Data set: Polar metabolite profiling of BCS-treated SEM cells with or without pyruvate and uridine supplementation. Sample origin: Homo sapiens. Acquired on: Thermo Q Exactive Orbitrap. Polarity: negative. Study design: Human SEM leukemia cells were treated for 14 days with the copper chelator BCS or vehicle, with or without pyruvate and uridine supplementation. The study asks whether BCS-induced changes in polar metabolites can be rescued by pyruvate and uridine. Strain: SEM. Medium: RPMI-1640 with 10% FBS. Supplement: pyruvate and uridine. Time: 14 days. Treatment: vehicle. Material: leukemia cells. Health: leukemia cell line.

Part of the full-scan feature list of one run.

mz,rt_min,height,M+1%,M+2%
147.023,2.87,7.0e4,-,-
715.930,2.87,6.9e4,-,-
166.044,2.87,5.6e4,-,-
222.894,2.87,5.5e4,-,-
178.984,2.89,5.3e5,-,-
133.994,2.89,2.4e5,-,-
137.940,2.89,1.2e5,-,-
434.070,2.89,1.0e5,-,-
84.009,2.89,1.0e5,-,-
178.978,2.89,8.9e4,-,-
192.012,2.89,7.5e4,-,-
153.979,2.89,7.4e4,-,-
163.051,2.89,7.4e4,-,-
145.087,2.89,6.7e4,-,-
179.976,2.89,6.0e4,-,-
221.082,2.89,5.8e4,-,-
115.040,2.92,4.7e5,-,-
80.965,2.92,2.9e5,-,-
102.002,2.92,1.5e5,-,-
93.001,2.92,1.1e5,-,-
282.252,2.92,6.4e4,-,-
136.994,2.95,1.2e6,-,-
143.108,2.95,1.0e6,-,-
179.989,2.95,4.4e5,-,-
179.056,2.95,2.5e5,-,-
714.927,2.95,2.3e5,-,-
442.932,2.95,1.6e5,-,-
132.012,2.95,1.2e5,-,-
130.017,2.95,1.2e5,-,-
157.051,2.95,1.1e5,-,-
431.030,2.95,8.0e4,-,-
408.004,2.95,7.6e4,-,-
236.105,2.95,7.3e4,-,-
563.019,2.95,6.9e4,-,-
221.155,2.95,5.9e4,-,-
485.930,2.95,5.9e4,-,-
350.976,2.95,5.6e4,-,-
190.054,2.97,2.6e5,-,-
223.980,2.97,1.6e5,-,-
222.973,2.97,1.2e5,-,-
